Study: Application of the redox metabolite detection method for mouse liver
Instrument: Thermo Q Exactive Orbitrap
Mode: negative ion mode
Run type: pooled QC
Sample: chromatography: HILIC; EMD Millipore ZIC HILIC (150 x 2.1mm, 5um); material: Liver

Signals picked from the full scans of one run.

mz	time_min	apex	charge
138.986	6.29	1.0e5	-
146.046	6.29	7.6e4	-
260.993	6.29	4.9e4	-
350.975	6.29	4.6e4	-
156.943	6.29	4.3e4	-
456.940	6.29	3.6e4	-
112.040	6.29	3.2e4	-
286.920	6.29	2.5e4	-
276.987	6.29	2.2e4	-
192.103	6.29	2.2e4	-
119.050	6.29	2.1e4	-
122.991	6.29	2.1e4	-
166.957	6.29	2.0e4	-
343.967	6.29	1.9e4	-
137.987	6.29	1.8e4	-
189.041	6.32	1.1e5	-
295.885	6.32	6.4e4	-
172.025	6.32	4.6e4	-
130.051	6.32	2.5e4	-
163.077	6.34	1.9e4	-
298.914	6.37	5.3e4	-
93.019	6.37	3.3e4	-
191.108	6.37	2.0e4	-
294.135	6.39	2.8e4	-
162.093	6.39	2.3e4	-
197.958	6.39	1.9e4	-
416.948	6.42	6.0e4	1
297.883	6.42	3.6e4	-
426.938	6.42	3.3e4	-
350.975	6.42	2.5e4	-
182.010	6.42	2.3e4	-
166.044	6.42	1.8e4	-
327.190	6.42	1.8e4	-
229.987	6.44	4.2e4	-
364.991	6.44	3.6e4	-
260.993	6.44	3.5e4	-
178.992	6.44	3.4e4	-
836.156	6.44	2.8e4	-
154.051	6.44	2.6e4	-
122.991	6.44	2.2e4	-
252.073	6.44	1.8e4	-
344.036	6.47	3.0e4	-
173.958	6.47	2.9e4	-
123.009	6.47	2.8e4	-
418.073	6.47	2.6e4	-
255.032	6.47	2.3e4	-
201.077	6.47	1.9e4	-
116.934	6.47	1.8e4	-
164.072	6.47	1.8e4	-
162.961	6.49	1.2e5	-
136.040	6.49	5.7e4	-
109.041	6.49	3.1e4	-
132.868	6.49	2.7e4	-
125.097	6.49	2.4e4	-
180.958	6.49	2.2e4	-
123.056	6.49	2.2e4	-
221.118	6.49	2.1e4	-
311.296	6.49	1.8e4	-
155.046	6.52	1.6e5	-
254.698	6.52	8.5e4	-
185.022	6.52	2.2e4	-
197.155	6.52	2.2e4	-
72.970	6.52	2.2e4	-
97.030	6.52	2.1e4	-
206.047	6.52	1.9e4	-
294.994	6.54	5.4e4	-
125.900	6.54	2.1e4	-
167.108	6.54	1.9e4	-
149.061	6.54	1.8e4	-
156.943	6.57	6.7e4	-
417.572	6.57	6.1e4	-
416.947	6.57	4.5e4	-
426.937	6.57	4.1e4	-
189.088	6.57	2.9e4	-
229.987	6.57	2.7e4	-
362.993	6.57	2.2e4	-
199.983	6.57	2.2e4	-
233.191	6.57	2.0e4	-
242.078	6.57	1.9e4	-
112.999	6.57	1.8e4	-
192.023	6.59	7.3e4	1
111.045	6.59	3.0e4	-
146.966	6.59	2.7e4	-
282.911	6.62	2.7e4	-
221.067	6.62	2.0e4	-
318.966	6.62	1.9e4	-
94.977	6.64	2.1e4	-
221.118	6.64	1.9e4	-
416.947	6.67	7.0e4	1
130.023	6.67	5.8e4	-
229.987	6.67	3.9e4	-
207.139	6.67	3.1e4	-
191.108	6.67	2.2e4	-
167.038	6.67	2.1e4	-
170.082	6.67	1.8e4	-
252.994	6.69	2.7e4	-
133.087	6.69	7.4e4	-
152.023	6.69	3.9e4	-
456.940	6.69	3.1e4	-
333.019	6.69	3.0e4	-
123.056	6.69	2.6e4	-
139.077	6.69	2.1e4	-
141.056	6.69	2.0e4	-
224.028	6.69	1.9e4	-
259.130	6.72	4.7e4	-
145.087	6.72	1.8e4	-
236.174	6.74	2.1e4	-
166.051	6.74	1.8e4	-
151.077	6.77	3.0e4	-
243.062	6.79	6.3e4	-
213.001	6.79	6.2e4	-
242.028	6.79	2.3e4	-
416.948	6.82	5.6e4	-
426.938	6.82	3.9e4	-
229.986	6.82	3.9e4	-
276.932	6.82	3.8e4	-
260.993	6.82	2.9e4	-
325.042	6.82	2.7e4	-
248.925	6.82	2.1e4	-
187.061	6.82	2.0e4	-
214.022	6.82	2.0e4	-
182.989	6.82	1.9e4	-
364.991	6.82	1.8e4	-
108.020	6.84	2.5e4	-
394.851	6.84	2.1e4	-
255.019	6.84	2.0e4	-
398.873	6.84	1.9e4	-
126.092	6.84	1.8e4	-
319.900	6.84	1.8e4	-
153.031	6.87	2.5e4	-
140.035	6.87	2.3e4	-
77.970	6.87	2.3e4	-
96.977	6.89	1.1e5	-
173.057	6.89	5.3e4	-
194.940	6.89	3.1e4	-
223.134	6.89	2.9e4	-
260.929	6.89	2.8e4	-
116.929	6.89	2.6e4	-
426.860	6.89	2.0e4	-
164.955	6.89	1.8e4	-
162.961	6.92	1.3e5	-
416.947	6.92	1.0e5	-
86.000	6.92	1.0e5	-
138.986	6.92	9.1e4	-
426.937	6.92	7.4e4	-
178.992	6.92	6.7e4	-
229.986	6.92	6.4e4	-
260.993	6.92	5.3e4	-
275.013	6.92	4.7e4	-
93.019	6.92	4.6e4	-
187.098	6.92	4.5e4	-
364.991	6.92	3.8e4	-
350.870	6.92	3.5e4	-
456.940	6.92	3.5e4	-
362.994	6.92	3.2e4	-
221.182	6.92	3.2e4	-
522.911	6.92	3.0e4	-
141.019	6.92	2.6e4	-
86.025	6.92	2.4e4	-
139.077	6.92	2.3e4	-
276.987	6.92	2.0e4	-
152.981	6.92	1.9e4	-
167.071	6.92	1.8e4	-
196.011	6.94	3.1e4	-
490.874	6.94	2.1e4	-
152.996	6.94	2.0e4	-
165.997	6.94	2.0e4	-
366.080	6.97	6.3e4	-
320.896	6.97	4.9e4	1
125.061	6.97	2.7e4	-
199.134	6.97	2.3e4	-
311.296	6.97	2.2e4	-
180.989	6.97	1.9e4	-
277.217	6.99	8.6e4	-
156.943	6.99	7.5e4	-
328.879	6.99	3.5e4	-
213.143	6.99	2.9e4	-
464.991	6.99	2.1e4	-
244.906	7.01	7.0e4	-
334.896	7.02	6.5e4	-
206.047	7.02	2.5e4	-
280.207	7.02	2.0e4	-
162.093	7.02	1.9e4	-
236.174	7.02	1.9e4	-
149.061	7.02	1.9e4	-
229.986	7.05	3.9e4	-
426.937	7.05	3.7e4	-
312.914	7.05	3.6e4	-
260.993	7.05	3.5e4	-
152.035	7.05	3.0e4	-
199.983	7.05	2.7e4	-
308.981	7.05	2.5e4	-
178.992	7.05	2.4e4	-
394.992	7.05	2.2e4	-
317.975	7.05	2.1e4	-
328.925	7.05	1.9e4	-
204.913	7.07	1.1e5	-
122.086	7.07	2.8e4	-
105.056	7.07	2.4e4	-
302.161	7.07	2.4e4	-
142.051	7.07	2.1e4	-
112.999	7.07	2.1e4	-
134.973	7.07	2.1e4	-
128.072	7.07	1.9e4	-
72.970	7.07	1.9e4	-
163.040	7.07	1.8e4	-
140.978	7.10	1.0e5	-
107.934	7.10	2.6e4	-
74.994	7.10	2.4e4	-
141.019	7.10	2.3e4	-
166.958	7.10	2.3e4	-
183.968	7.10	1.9e4	-
321.211	7.10	1.9e4	-
119.050	7.10	1.9e4	-
206.950	7.12	1.0e5	-
96.977	7.12	1.0e5	-
177.041	7.12	7.4e4	-
93.019	7.12	4.1e4	-
360.888	7.12	3.2e4	-
195.051	7.12	2.7e4	-
94.984	7.12	2.2e4	-
416.842	7.12	2.2e4	-
268.924	7.12	2.1e4	-
298.157	7.12	2.0e4	-
397.227	7.12	1.9e4	-
197.958	7.12	1.9e4	-
416.948	7.15	1.6e5	-
426.937	7.15	1.6e5	-
229.987	7.15	1.5e5	-
364.991	7.15	1.2e5	-
260.993	7.15	1.1e5	-
350.975	7.15	8.0e4	-
330.047	7.15	6.6e4	-
362.993	7.15	6.3e4	-
276.987	7.15	5.7e4	-
343.968	7.15	4.7e4	-
220.147	7.15	4.2e4	-
456.940	7.15	4.0e4	-
447.018	7.15	3.0e4	-
244.985	7.15	2.2e4	-
80.012	7.15	2.0e4	-
125.900	7.15	2.0e4	-
130.051	7.15	1.9e4	-
137.987	7.15	1.8e4	-
391.572	7.17	1.6e5	1
138.942	7.17	3.2e4	-
400.868	7.17	3.0e4	-
113.097	7.17	1.8e4	-
114.056	7.20	8.0e4	-
785.157	7.20	6.1e4	-
310.878	7.20	5.2e4	-
93.019	7.20	3.6e4	-
180.958	7.20	3.3e4	-
246.930	7.20	2.8e4	-
211.134	7.20	2.8e4	-
145.087	7.20	2.4e4	-
238.889	7.20	2.2e4	-
86.025	7.20	2.1e4	-
140.035	7.20	2.1e4	-
221.155	7.20	1.8e4	-
342.061	7.20	1.8e4	-
168.013	7.20	1.8e4	-
806.137	7.22	3.6e4	-
197.155	7.22	2.1e4	-
180.989	7.22	1.8e4	-
162.093	7.22	1.8e4	-
282.084	7.24	4.2e4	-
156.943	7.25	8.8e4	-
294.904	7.25	6.4e4	-
392.073	7.25	5.9e4	-
220.936	7.25	4.3e4	-
254.698	7.25	3.5e4	-
141.056	7.25	2.3e4	-
213.150	7.25	1.9e4	-
255.019	7.25	1.8e4	-
112.999	7.25	1.8e4	-
441.056	7.27	6.7e4	2
416.947	7.27	6.0e4	-
364.991	7.27	5.7e4	-
146.966	7.27	4.5e4	-
138.986	7.27	4.3e4	-
229.986	7.27	4.2e4	-
426.937	7.27	3.8e4	-
260.993	7.27	3.3e4	-
155.993	7.27	3.2e4	-
456.940	7.27	3.1e4	-
199.983	7.27	2.8e4	-
302.055	7.27	1.9e4	-
105.989	7.27	1.8e4	-
276.987	7.29	2.1e4	-
188.939	7.30	1.6e5	-
154.947	7.30	9.4e4	-
179.056	7.30	4.2e4	-
174.955	7.30	3.5e4	-
165.997	7.30	2.5e4	-
261.061	7.30	2.4e4	-
106.023	7.30	2.3e4	-
313.165	7.30	2.2e4	-
97.030	7.30	2.0e4	-
455.098	7.30	1.9e4	-
208.993	7.30	1.9e4	-
341.560	7.32	7.2e4	-
410.564	7.32	3.7e4	-
164.058	7.32	2.1e4	-
139.077	7.32	1.9e4	-
96.977	7.35	1.1e5	-
166.044	7.35	1.8e4	-
206.031	7.37	1.4e5	-
119.035	7.37	2.4e4	-
141.020	7.37	2.3e4	-
345.043	7.37	2.2e4	-
181.087	7.37	1.9e4	-
416.947	7.40	8.3e4	1
426.937	7.40	7.3e4	-
364.991	7.40	5.6e4	1
355.074	7.40	5.5e4	-
242.041	7.40	4.2e4	-
260.992	7.40	3.9e4	-
350.976	7.40	3.4e4	-
229.987	7.40	3.1e4	-
182.010	7.40	2.8e4	-
362.993	7.40	2.6e4	-
299.044	7.40	2.5e4	-
163.113	7.40	2.4e4	-
522.911	7.40	2.4e4	-
249.171	7.40	2.2e4	-
163.077	7.40	2.1e4	-
255.110	7.40	1.9e4	-
343.968	7.40	1.8e4	-
586.097	7.42	6.9e4	1
232.925	7.42	4.7e4	-
93.019	7.42	4.3e4	-
173.958	7.42	3.6e4	-
212.075	7.42	2.7e4	-
90.028	7.42	2.2e4	-
125.097	7.42	2.2e4	-
107.934	7.42	2.1e4	-
464.992	7.42	1.8e4	-
292.544	7.44	4.6e4	-
554.069	7.45	3.5e4	-
144.976	7.45	2.8e4	-
187.061	7.45	2.5e4	-
116.929	7.45	2.3e4	-
202.049	7.47	6.5e4	-
135.945	7.47	2.7e4	-
267.108	7.47	2.4e4	-
151.061	7.50	1.2e5	-
122.968	7.50	1.1e5	-
305.050	7.50	6.4e4	-
127.040	7.50	3.2e4	-
190.036	7.52	1.4e5	-
130.015	7.52	1.3e5	-
364.991	7.52	8.8e4	-
416.947	7.52	8.1e4	-
426.937	7.52	6.0e4	-
216.099	7.52	4.8e4	-
190.094	7.52	3.9e4	-
308.013	7.52	3.2e4	-
260.993	7.52	2.9e4	-
275.013	7.52	2.7e4	-
456.940	7.52	2.7e4	-
211.134	7.52	2.6e4	-
162.093	7.52	2.2e4	-
522.911	7.52	2.2e4	-
159.103	7.52	2.1e4	-
244.986	7.52	1.8e4	-
341.833	7.54	1.8e4	-
151.997	7.55	3.5e4	-
300.040	7.55	3.0e4	-
96.977	7.57	1.0e5	-
184.968	7.57	4.5e4	-
199.134	7.57	2.5e4	-
167.038	7.57	2.2e4	-
262.907	7.60	4.4e4	-
257.925	7.60	2.3e4	-
207.139	7.60	2.0e4	-
282.911	7.60	1.8e4	-
88.004	7.62	7.9e4	-
122.033	7.62	3.6e4	-
80.917	7.62	3.0e4	-
254.933	7.62	2.7e4	-
394.851	7.62	2.4e4	-
252.935	7.62	2.4e4	-
86.025	7.62	1.9e4	-
339.835	7.62	1.8e4	-
364.991	7.64	3.3e4	-
272.944	7.65	9.9e4	-
270.946	7.65	9.2e4	-
96.977	7.65	8.7e4	-
426.938	7.65	4.1e4	-
416.947	7.65	3.9e4	-
456.940	7.65	2.0e4	-
229.987	7.65	1.9e4	-
119.050	7.65	1.9e4	-
222.915	7.67	8.0e4	-
153.092	7.67	2.6e4	-
178.815	7.67	2.2e4	-
140.966	7.67	2.0e4	-
125.900	7.70	4.1e4	-
260.992	7.70	3.2e4	-
